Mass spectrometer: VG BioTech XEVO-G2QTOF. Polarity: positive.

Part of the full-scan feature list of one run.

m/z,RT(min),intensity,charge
142.991,9.05,1.6e2,-
491.234,9.05,1.6e2,-
449.105,9.05,1.5e2,-
130.049,9.05,1.8e2,-
121.063,9.05,2.1e2,-
435.260,9.06,3.4e2,-
188.956,9.06,1.7e2,-
147.931,9.06,1.6e2,-
114.015,9.06,1.6e2,-
112.517,9.07,1.9e2,-
160.095,9.07,1.5e2,-
284.336,9.08,2.9e2,-
284.330,9.08,6.8e2,-
131.532,9.08,2.4e2,-
140.996,9.08,2.0e2,-
176.091,9.08,1.4e2,-
186.981,9.09,2.7e2,-
135.079,9.09,1.8e2,-
147.927,9.09,1.6e2,-
337.279,9.10,4.1e2,-
160.982,9.10,1.4e2,-
169.083,9.10,3.1e2,-
135.081,9.10,1.3e2,-
121.066,9.13,2.0e2,-
412.209,9.14,4.5e2,-
184.074,9.14,2.5e2,-
548.298,9.15,2.8e2,-
289.630,9.15,2.2e2,-
251.136,9.15,1.8e2,-
271.659,9.15,1.4e2,-
452.245,9.16,6.0e2,-
284.334,9.16,2.4e2,-
558.297,9.16,2.0e2,-
337.173,9.16,1.9e2,-
186.976,9.16,1.4e2,-
240.097,9.17,3.0e2,-
255.231,9.17,2.0e2,-
148.062,9.17,1.8e2,-
515.317,9.17,1.4e2,-
532.340,9.17,3.2e2,-
277.134,9.17,2.0e2,-
453.262,9.17,1.3e2,-
287.127,9.18,2.4e2,-
188.960,9.18,1.8e2,-
229.142,9.18,1.7e2,-
195.993,9.18,1.4e2,-
243.211,9.20,4.8e2,1
543.280,9.20,3.9e2,1
498.323,9.20,3.2e2,-
560.380,9.20,3.1e2,-
286.130,9.21,2.7e2,-
112.520,9.21,2.0e2,-
553.267,9.22,6.1e2,-
279.233,9.22,4.1e2,-
497.325,9.22,3.9e2,-
309.205,9.22,1.8e2,-
286.124,9.22,4.8e2,-
269.176,9.23,1.3e2,-
130.050,9.24,1.8e2,-
163.038,9.27,3.1e2,-
148.058,9.27,2.4e2,-
110.019,9.27,2.0e2,-
297.240,9.27,1.9e2,-
138.053,9.27,1.7e2,-
190.957,9.27,1.6e2,-
99.512,9.27,1.5e2,-
112.517,9.27,2.0e2,-
327.079,9.27,1.4e2,-
114.015,9.28,1.4e2,-
171.149,9.28,1.3e2,-
478.291,9.28,8.1e2,-
139.988,9.28,7.2e2,-
176.093,9.28,3.1e2,-
156.989,9.28,2.4e2,-
188.958,9.28,2.2e2,-
449.113,9.28,1.9e2,-
147.934,9.28,1.5e2,-
85.074,9.28,1.7e2,-
113.017,9.29,2.9e2,-
479.296,9.29,2.5e2,1
479.285,9.30,3.1e2,-
279.232,9.31,2.8e2,-
281.244,9.31,1.5e2,-
182.958,9.31,1.4e2,-
293.216,9.31,1.5e2,-
186.981,9.32,3.0e2,-
169.084,9.32,2.6e2,-
112.521,9.32,2.1e2,-
91.505,9.33,2.9e2,-
653.259,9.33,1.4e2,-
121.064,9.34,2.0e2,-
288.633,9.34,1.5e2,-
148.062,9.35,2.1e2,-
140.999,9.35,1.4e2,-
163.034,9.35,1.4e2,-
149.930,9.35,2.3e2,-
135.081,9.35,1.7e2,-
267.163,9.35,1.5e2,-
553.286,9.36,1.3e2,-
326.375,9.36,3.4e2,-
